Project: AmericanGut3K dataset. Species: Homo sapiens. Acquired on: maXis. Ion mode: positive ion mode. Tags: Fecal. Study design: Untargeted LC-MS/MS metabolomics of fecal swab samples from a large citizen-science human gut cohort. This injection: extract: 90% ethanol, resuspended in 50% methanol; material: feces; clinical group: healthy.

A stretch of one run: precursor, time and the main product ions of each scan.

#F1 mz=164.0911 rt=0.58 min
Main peaks [above 15% of base peak]	164.0939
Other peaks [below 15%]	136.9567, 84.9574, 102.9680, 139.9804, 81.0695, 103.0060, 121.0481, 153.0397, 107.0711, 122.0584

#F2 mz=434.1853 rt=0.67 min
Main peaks [above 15% of base peak]	434.1908, 289.1753
Other peaks [below 15%]	127.0792, 375.0118, 218.9910, 156.0322, 169.0906, 217.0500, 261.1422, 358.0337, 409.8093, 222.8982, 325.0262, 406.9420, 416.1485, 424.6641, 173.0397, 323.1645

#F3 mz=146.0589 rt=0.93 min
Main peaks [above 15% of base peak]	146.0579
Other peaks [below 15%]	122.0144, 128.0474, 110.9590, 128.9529

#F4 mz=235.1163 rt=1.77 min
Main peaks [above 15% of base peak]	104.0689, 216.1240, 198.1108, 124.0743, 86.0517, 211.9444, 105.0206, 232.8569
Other peaks [below 15%]	130.0472, 207.1202, 217.1197, 163.0313, 103.0354, 188.1264

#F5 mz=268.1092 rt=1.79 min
Main peaks [above 15% of base peak]	253.1293, 103.0375, 221.1020, 207.1228, 119.0688, 147.0630, 87.0452
Other peaks [below 15%]	235.1140, 103.0736, 191.0910, 163.0912, 131.0690, 121.0842, 133.0846, 89.0574, 203.0940, 111.0802, 248.0452

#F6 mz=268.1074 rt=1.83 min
Main peaks [above 15% of base peak]	103.0369, 253.1304, 221.1017, 103.0736, 147.0646, 133.0840, 89.0582, 163.0940, 207.1200, 191.0853
Other peaks [below 15%]	235.1164, 87.0422, 177.1149, 105.0717, 119.0678, 167.0831, 104.0453, 131.0641

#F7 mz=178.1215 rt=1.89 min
Main peaks [above 15% of base peak]	178.1206
Other peaks [below 15%]	91.0560, 166.0577, 154.0504, 172.9465, 150.0144, 119.0402

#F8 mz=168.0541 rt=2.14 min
Main peaks [above 15% of base peak]	168.0549, 139.0503, 148.0552
Other peaks [below 15%]	84.9582, 125.0626, 117.0409, 126.0431, 125.9833, 113.0366, 146.0416, 135.0469, 153.9600, 132.9789, 108.0542, 143.9902

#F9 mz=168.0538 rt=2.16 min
Main peaks [above 15% of base peak]	168.0532, 139.0515, 126.0444
Other peaks [below 15%]	146.0413, 155.0466, 84.9625, 151.0937, 145.0175, 142.0438, 163.0317, 123.0946, 120.0359, 125.0577, 143.9968, 121.0974, 158.9695, 91.0213, 122.0399

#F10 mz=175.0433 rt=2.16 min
Main peaks [above 15% of base peak]	175.0432, 146.0423, 155.0456
Other peaks [below 15%]	115.0045, 113.0358, 126.0465, 133.0343, 145.8947, 151.0254, 170.0019, 119.0356, 158.9866, 104.0284, 142.0397, 130.0850, 157.1051, 133.9203, 143.0686

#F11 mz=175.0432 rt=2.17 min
Main peaks [above 15% of base peak]	175.0430, 155.0446, 146.0406
Other peaks [below 15%]	133.0350, 126.0423, 142.0390, 91.0220, 74.9304, 120.0221, 134.9430, 163.0246, 113.0321, 114.1006, 164.9989, 116.9983, 135.1606, 137.0093, 100.0645

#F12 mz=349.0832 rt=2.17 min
Main peaks [above 15% of base peak]	349.0833, 221.0688
Other peaks [below 15%]	177.0421, 291.0740, 207.0525, 195.0518, 203.0573, 251.0781, 237.0625, 145.0182, 265.0896, 332.1135, 168.0533, 319.9778, 174.2097, 179.0256, 143.0044, 165.0343
